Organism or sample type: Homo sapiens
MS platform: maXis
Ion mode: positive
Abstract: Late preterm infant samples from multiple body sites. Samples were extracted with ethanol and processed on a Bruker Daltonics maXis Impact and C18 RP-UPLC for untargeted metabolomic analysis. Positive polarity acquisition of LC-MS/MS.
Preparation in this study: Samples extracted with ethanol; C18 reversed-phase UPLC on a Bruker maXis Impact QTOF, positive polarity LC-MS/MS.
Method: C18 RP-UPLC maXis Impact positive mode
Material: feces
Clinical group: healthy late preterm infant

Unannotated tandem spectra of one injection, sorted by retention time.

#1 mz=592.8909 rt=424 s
m/z	Rel. Int.
133.0890	100
89.0622	85
247.2110	62
121.0676	56
177.1156	54
291.2387	43
144.0807	28
147.0838	26
451.2410	24
124.0835	23
407.2110	22
165.0935	21
166.0948	20
495.2653	18
248.2123	15
149.0993	15
188.1069	14
102.0702	14
163.1152	13
221.1436	12
87.0475	12
135.0843	11

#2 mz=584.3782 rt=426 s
m/z	Rel. Int.
133.0885	100
89.0621	87
121.0681	59
177.1158	53
451.2381	52
247.2112	50
407.2151	42
291.2372	35
241.2213	28
147.0840	28
166.0944	27
495.2666	23
144.0820	20
102.0697	20
149.0991	19
581.3538	18
496.2715	18
165.0956	18
221.1436	17
71.0883	14
582.3554	14
363.1841	13

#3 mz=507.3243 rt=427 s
m/z	Rel. Int.
504.3056	100
149.0626	96
121.0679	95
504.8069	75
133.0869	60
89.0623	54
247.2082	35
505.3093	34
177.1159	33
200.1056	32
421.2260	31
407.2132	27
243.1239	25
451.2309	23
147.0856	20
85.1025	20
435.2023	19
433.1926	19
149.0985	17
150.0646	16
124.0858	15
144.0801	15

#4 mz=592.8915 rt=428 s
m/z	Rel. Int.
133.0884	100
247.2092	69
291.2359	61
89.0622	61
121.0668	48
177.1152	47
165.0941	32
292.2404	20
147.0838	20
590.4092	19
451.2401	18
144.0792	18
149.0626	18
248.2138	17
573.4087	17
589.4028	17
163.0789	15
149.0989	14
135.0842	14
166.0941	14
85.1035	12
221.1413	12

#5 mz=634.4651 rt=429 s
m/z	Rel. Int.
133.0893	100
291.2376	78
247.2105	68
337.1123	67
89.0630	64
177.1156	51
165.0951	37
121.0673	34
617.4388	30
634.4600	26
147.0833	23
292.2397	17
248.2150	16
335.2663	14
209.1226	14
618.4435	12
221.1428	11
85.1043	11
338.1107	10
491.2977	10
149.0983	9
144.0801	9

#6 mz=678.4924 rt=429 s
m/z	Rel. Int.
365.1430	100
337.1115	47
366.1479	20
133.0886	19
291.2377	13
247.2098	12
89.0628	10
177.1153	9
338.1144	7
678.4869	6
147.0835	5
165.0932	4
121.0676	4
661.4711	4
261.2262	3
292.2426	3
85.1031	2
209.1212	2
221.1430	2
149.0989	2
135.0830	2
379.1562	2

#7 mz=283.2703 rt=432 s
m/z	Rel. Int.
135.1201	100
121.1040	99
107.0885	90
83.0885	85
95.0885	83
149.1361	75
97.1043	75
93.0733	65
97.0671	53
81.0734	46
69.0736	43
109.1043	38
163.1531	37
111.0832	31
125.1005	29
139.1154	26
153.1315	25
79.0581	22
177.1675	20
111.1197	19
137.1358	16
247.2490	15

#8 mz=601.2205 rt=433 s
m/z	Rel. Int.
601.2209	100
381.1040	20
233.0844	16
479.1805	9
382.1080	4
283.2701	4
480.1836	3
365.1452	3
265.2609	2
234.0866	2
133.0896	2
247.2487	2
599.3749	2
261.1169	1
89.0630	1
163.0788	1
177.1164	1
261.2265	1
284.2716	1
149.0629	1
421.1399	1
409.1388	1

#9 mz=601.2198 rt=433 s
m/z	Rel. Int.
601.2203	100
381.1032	18
233.0839	16
479.1790	13
382.1072	4
133.0894	3
480.1824	3
365.1459	3
283.2697	3
89.0630	2
234.0869	2
265.2592	2
261.1161	2
599.3719	2
163.0795	1
149.0640	1
261.2284	1
105.0370	1
421.1340	1
247.2469	1
383.1107	1
409.1369	1

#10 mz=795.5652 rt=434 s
m/z	Rel. Int.
795.5651	100
793.5505	3
133.0889	1
89.0634	1
792.6188	1
177.1170	1

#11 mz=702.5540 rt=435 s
m/z	Rel. Int.
133.0887	100
177.1164	53
89.0624	51
702.5529	39
685.5271	28
365.1439	25
221.1433	13
85.1041	10
686.5294	10
503.3192	7
134.0932	7
117.0941	7
131.0739	7
99.1192	7
315.2997	6
113.1349	6
175.1000	6
87.0475	5
127.1513	5
265.1708	5
71.0888	5
178.1195	5

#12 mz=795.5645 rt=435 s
m/z	Rel. Int.
795.5640	100
793.5452	1
133.0898	1
792.6164	1
177.1159	1
